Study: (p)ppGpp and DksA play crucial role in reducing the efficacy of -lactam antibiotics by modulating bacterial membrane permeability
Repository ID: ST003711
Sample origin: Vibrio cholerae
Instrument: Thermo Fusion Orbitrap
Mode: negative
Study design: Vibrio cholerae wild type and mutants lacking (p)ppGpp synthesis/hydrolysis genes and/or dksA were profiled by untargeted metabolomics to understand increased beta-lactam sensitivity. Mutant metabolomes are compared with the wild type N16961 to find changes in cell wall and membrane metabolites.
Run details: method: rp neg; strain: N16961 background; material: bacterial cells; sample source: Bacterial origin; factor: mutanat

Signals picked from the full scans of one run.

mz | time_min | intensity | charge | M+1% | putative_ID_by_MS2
341.004 | 8.73 | 1.6e5 | 1 | 8 |
197.963 | 8.73 | 4.0e4 | - | - |
296.998 | 8.76 | 1.7e5 | 1 | 8 |
201.113 | 8.76 | 9.9e4 | - | - | C10H17O4-
310.997 | 8.79 | 7.3e4 | - | - |
238.995 | 8.79 | 5.8e4 | - | - |
248.997 | 8.79 | 5.8e4 | - | - |
373.010 | 8.82 | 1.5e5 | 1 | 11 |
246.981 | 8.82 | 1.3e5 | - | - |
387.026 | 8.82 | 6.8e4 | - | - |
358.995 | 8.85 | 1.6e5 | 1 | 7 |
312.973 | 8.85 | 3.9e4 | - | - |
446.906 | 8.88 | 3.6e4 | - | - |
326.989 | 8.91 | 1.7e5 | 1 | 8 |
268.986 | 8.91 | 3.8e4 | - | - |
748.174 | 8.94 | 3.5e5 | 1 | 48 |
405.017 | 8.94 | 9.4e4 | - | - |
401.006 | 8.94 | 4.3e4 | - | - |
391.001 | 8.97 | 1.6e5 | 1 | 10 |
306.998 | 8.97 | 5.5e4 | - | - |
226.966 | 8.97 | 5.3e4 | - | - |
281.003 | 8.97 | 4.6e4 | - | - |
278.987 | 8.97 | 4.4e4 | - | - |
401.926 | 8.97 | 4.2e4 | - | - |
329.004 | 8.97 | 4.0e4 | - | - |
248.961 | 9.00 | 2.0e5 | 1 | 6 |
180.973 | 9.00 | 9.7e4 | - | - |
384.936 | 9.00 | 7.4e4 | - | - |
253.108 | 9.00 | 7.1e4 | - | - | C13H17O5-
238.932 | 9.00 | 5.6e4 | - | - |
306.919 | 9.00 | 5.3e4 | - | - |
356.999 | 9.00 | 4.4e4 | - | - |
418.996 | 9.00 | 4.2e4 | - | - |
166.051 | 9.00 | 4.2e4 | - | - |
284.997 | 9.00 | 4.0e4 | - | - |
423.007 | 9.03 | 1.2e5 | 1 | 12 |
344.979 | 9.03 | 8.5e4 | - | - |
437.023 | 9.03 | 6.2e4 | - | - |
361.010 | 9.03 | 5.8e4 | - | - |
320.998 | 9.03 | 5.8e4 | - | - |
245.002 | 9.03 | 5.5e4 | - | - |
452.923 | 9.03 | 5.3e4 | - | - |
386.990 | 9.03 | 4.9e4 | - | - |
353.004 | 9.03 | 4.8e4 | - | - |
419.032 | 9.03 | 3.8e4 | - | - |
251.093 | 9.06 | 1.9e5 | - | - |
256.986 | 9.06 | 1.6e5 | - | - |
259.001 | 9.06 | 9.8e4 | - | - |
280.983 | 9.06 | 5.3e4 | - | - |
343.004 | 9.06 | 4.1e4 | - | - |
300.992 | 9.09 | 4.5e4 | - | - |
376.985 | 9.12 | 1.1e5 | - | - |
346.994 | 9.12 | 4.9e4 | - | - |
112.985 | 9.15 | 1.3e6 | - | - |
282.982 | 9.15 | 1.2e5 | - | - |
102.957 | 9.15 | 1.0e5 | - | - |
328.988 | 9.15 | 6.6e4 | - | - |
385.010 | 9.15 | 4.3e4 | - | - |
332.998 | 9.15 | 4.1e4 | - | - |
451.039 | 9.15 | 3.8e4 | - | - |
314.989 | 9.18 | 2.5e5 | - | - |
408.992 | 9.18 | 1.1e5 | - | - |
440.998 | 9.18 | 1.1e5 | - | - |
305.003 | 9.18 | 6.3e4 | - | - |
302.987 | 9.18 | 4.4e4 | - | - |
294.982 | 9.18 | 4.3e4 | - | - |
325.009 | 9.18 | 4.2e4 | - | - |
316.948 | 9.21 | 1.3e5 | - | - |
274.976 | 9.21 | 1.3e5 | - | - |
455.014 | 9.21 | 8.7e4 | - | - |
360.995 | 9.21 | 6.3e4 | - | - |
370.995 | 9.21 | 5.3e4 | - | - |
435.007 | 9.21 | 4.8e4 | - | - |
374.990 | 9.21 | 4.6e4 | - | - |
426.982 | 9.21 | 4.0e4 | - | - |
382.995 | 9.21 | 3.9e4 | - | - |
193.087 | 9.24 | 7.2e5 | - | - | C11H13O3-
253.145 | 9.27 | 4.5e5 | - | - |
207.103 | 9.27 | 2.3e5 | - | - |
251.093 | 9.27 | 2.1e5 | - | - |
318.982 | 9.27 | 5.1e4 | - | - |
403.001 | 9.27 | 4.8e4 | - | - |
240.991 | 9.27 | 4.3e4 | - | - |
451.002 | 9.27 | 3.8e4 | - | - |
487.020 | 9.30 | 8.3e4 | 1 | 13 |
379.001 | 9.30 | 6.3e4 | - | - |
338.989 | 9.30 | 5.9e4 | - | - |
483.008 | 9.30 | 4.5e4 | - | - |
500.999 | 9.30 | 4.1e4 | - | - |
473.004 | 9.33 | 9.1e4 | 1 | 13 |
469.029 | 9.33 | 6.6e4 | - | - |
519.026 | 9.33 | 5.7e4 | - | - |
324.989 | 9.33 | 5.1e4 | - | - |
467.014 | 9.33 | 4.6e4 | - | - |
350.989 | 9.33 | 4.3e4 | - | - |
501.035 | 9.33 | 4.0e4 | - | - |
533.005 | 9.33 | 3.9e4 | - | - |
499.020 | 9.33 | 3.7e4 | - | - |
449.023 | 9.33 | 3.7e4 | - | - |
505.011 | 9.36 | 9.3e4 | 1 | 14 |
